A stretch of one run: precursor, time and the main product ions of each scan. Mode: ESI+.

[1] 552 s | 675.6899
strong (>30%): 321.3174 338.3418
medium (5-30%): 95.0864 100.0766 121.1018 303.3041 304.3051 322.3187 339.3432 340.3475
weak (<5%): 109.0999 242.8508 341.3438

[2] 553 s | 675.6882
strong (>30%): 338.3417
medium (5-30%): 128.1073 303.3047 321.3155 322.3201 339.3455
weak (<5%): 97.1008 111.1165 135.1166 304.3101

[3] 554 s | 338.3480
strong (>30%): 69.0701 79.0545 81.0698 83.0856 93.0698 95.0856 97.0651 97.1011 100.0761 107.0857 109.1008 111.0800 114.0918 121.1014 135.1166 149.1318
medium (5-30%): 67.0546 71.0857 83.0496 86.0603 91.0544 111.1178 123.1174 125.0965 128.1067 139.1111 163.1490 296.3315

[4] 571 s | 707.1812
strong (>30%): 184.8909 223.0587 224.0635 299.0601 300.0634 341.0183 348.7832 355.0688 357.0688 359.0295 361.0246 362.0267 371.1022 418.7173 429.0872 430.0831 431.0894
medium (5-30%): 80.9471

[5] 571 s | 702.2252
strong (>30%): 223.0667 297.0860 355.0706 359.0279 371.0991
medium (5-30%): 115.0766 152.0806 225.0414 226.0396 281.0477 285.0107 286.0146 294.8340 299.0669 300.0625 341.0180 342.7702 356.0693 357.0619 360.0348 361.0129 372.1015 415.0313 429.0801 446.1227

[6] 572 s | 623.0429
strong (>30%): 477.9904 540.0060
medium (5-30%): 80.9478 90.9759 184.8891 227.0608 227.9854 248.9814 351.9646 373.9706 393.9703 395.9687 413.9766 415.9746 455.9846 457.9738 475.9914 496.0090 541.0107 558.0166
weak (<5%): 197.0792 204.9752 206.9630 247.9282 287.9473 292.9220 353.9745 446.8037

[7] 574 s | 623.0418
strong (>30%): 455.9852 477.9874 540.0054 558.0158
medium (5-30%): 64.9780 80.9484 184.8878 284.8086 311.9484 331.9503 333.9476 351.9639 354.9322 393.9737 395.9658 396.9519 413.9748 414.9719 415.9746 416.9742 457.9798 475.9960 478.9866 541.0165
weak (<5%): 353.9414 411.9825

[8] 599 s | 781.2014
strong (>30%): 223.0643 299.0631 300.0676 355.0718 356.0699 357.0678 359.0292
medium (5-30%): 73.0469 148.9822 224.0659 281.0531 283.0520 284.8143 285.0050 286.0171 298.0815 301.0583 341.0195 358.0680 360.0246 361.0257 371.0925 372.0934 373.0955 416.0400 429.0951 430.0905 431.0806

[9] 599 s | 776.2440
strong (>30%): 299.0601 355.0694 356.0714 371.1024
medium (5-30%): 149.0432 223.0626 224.0627 225.0595 281.0487 285.0080 297.0803 301.0622 341.0179 357.0699 358.0699 359.0268 360.0275 361.0298 362.0249 372.1021 373.0881 415.0376 429.0895 430.0885 445.1236 446.1197 505.1041
weak (<5%): 117.0882

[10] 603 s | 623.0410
strong (>30%): 477.9902 540.0056 558.0187
medium (5-30%): 289.9455 331.9536 333.9467 351.9591 353.9515 393.9684 395.9652 411.9756 413.9765 415.9717 455.9882 475.9923 541.0061
weak (<5%): 299.0662 311.9453 620.1961

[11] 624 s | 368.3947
strong (>30%): 82.9480 88.0753 93.0718 95.0880 100.0774 102.0923 109.1010 114.0914 116.1073 121.0645 142.1244 193.0858 298.3099 312.3264
medium (5-30%): 123.0838 137.0916 200.1985 295.0556

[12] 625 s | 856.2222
strong (>30%): 223.0631 299.0625 355.0702 356.0714 357.0703 358.0656 372.0996 373.1035 431.0866
medium (5-30%): 224.0639 225.0616 239.0969 281.0529 285.0161 286.0142 300.0658 301.0629 359.0286 360.0289 361.0268 371.1024 374.0977 429.0870 430.0824 433.0850 445.1265 446.1152 447.1191

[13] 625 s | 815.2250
strong (>30%): 239.0945 299.0615 355.0709 356.0690 357.0669 359.0251
medium (5-30%): 73.0466 149.0439 167.0550 221.0841 225.0451 240.0977 281.0528 286.0113 300.0620 322.0820 344.9724 361.0295 365.2327 373.0780 400.9828 413.2202 415.0334 416.0345 418.9938 419.2341 429.0907 489.0588

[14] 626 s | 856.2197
strong (>30%): 299.0688 355.0704 356.0706 357.0679 371.1004 372.1022 373.0995 431.0892
medium (5-30%): 223.0666 239.0954 281.0536 285.0093 301.0542 343.0132 358.0660 359.0394 360.0322 361.0138 361.0397 374.0999 375.1009 429.0868 430.0921 432.0844 445.1155 446.1237 447.1179 448.1170

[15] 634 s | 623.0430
strong (>30%): 540.0067 558.0184
medium (5-30%): 145.8991 247.9348 267.1225 295.1544 351.9574 373.9583 393.9724 413.9814 415.9675 416.9638 455.9858 457.9821 475.9922 477.9927 540.9960 619.4279 621.5031
weak (<5%): 320.0992 325.1591

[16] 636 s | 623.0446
strong (>30%): 477.9876 540.0059
medium (5-30%): 125.9940 163.0720 165.0889 209.0774 237.1112 287.9508 291.9371 307.1508 311.1413 352.9475 391.9771 393.9703 413.9714 415.9811 455.9855 475.9890 478.9815 541.0109 558.0110

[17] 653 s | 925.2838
strong (>30%): 355.0706 356.0701 371.1014 372.1018 429.0886 445.1190
medium (5-30%): 149.0453 223.0655 225.0417 281.0513 297.0789 299.0598 341.0269 357.0701 359.0259 360.0300 361.0286 373.0977 374.0984 415.0406 430.0888 431.0867 446.1187 447.1100 448.1113 503.1141 505.0937 577.1312

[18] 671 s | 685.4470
strong (>30%): 90.9748 130.0691 195.0919 196.1037 216.9256 311.1406 455.2161

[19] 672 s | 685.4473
strong (>30%): 80.9479 205.0461 223.1009 351.1760

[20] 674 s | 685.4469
strong (>30%): 685.4350

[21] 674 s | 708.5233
strong (>30%): 495.2639 551.3279 552.3333 607.3901 663.4554
medium (5-30%): 206.8947 251.1253 496.2782 608.3931 609.3979 610.3954 664.4578 665.4519
weak (<5%): 322.0764 365.1610 553.3289

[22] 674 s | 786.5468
strong (>30%): 124.0870 663.4512
medium (5-30%): 122.0966 226.9581 495.2622 551.3254 607.3899 608.3963 653.6723 664.4510
weak (<5%): 80.9466 82.9438 125.0882 157.1227 175.1309 293.1415 377.2552

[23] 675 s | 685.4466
strong (>30%): 685.4353

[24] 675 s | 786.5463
strong (>30%): 122.0957 124.0868 663.4539
medium (5-30%): 125.0889 495.2667 551.3303 552.3301 607.3932 608.3984 664.4559
weak (<5%): 226.9568 783.1890

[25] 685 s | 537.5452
strong (>30%): 282.2797
medium (5-30%): 281.2927 283.2799 299.3063
weak (<5%): 300.3118

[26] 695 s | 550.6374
strong (>30%): 80.9485 90.9750 123.0396 158.9645 209.1238 219.0997 223.0929 226.9529 235.1375 323.1452 343.0929 355.0649

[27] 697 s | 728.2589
strong (>30%): 685.4345 686.4404
medium (5-30%): 216.9227 218.9151 226.9493 687.4493
weak (<5%): 688.4474 725.3712

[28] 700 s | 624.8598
strong (>30%): 622.0287
medium (5-30%): 216.9246 226.9510 352.8929 355.0646 623.0262
weak (<5%): 123.0434

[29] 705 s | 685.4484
strong (>30%): 90.9781 197.0780 216.9196 218.9215 226.9526 267.1277 352.8917 357.0715 410.8570 527.3431 683.3243 683.6287

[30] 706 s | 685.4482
strong (>30%): 216.9226
medium (5-30%): 80.9496 132.9838 208.8934 224.0936 226.9563 311.1483 366.1754 478.7933 683.4084 683.4547

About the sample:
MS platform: maXis
Study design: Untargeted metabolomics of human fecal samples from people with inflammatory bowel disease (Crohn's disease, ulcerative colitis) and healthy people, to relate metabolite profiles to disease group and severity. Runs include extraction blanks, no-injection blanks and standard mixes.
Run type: blank
Dataset: IBD Severity Part 2 Human Samples
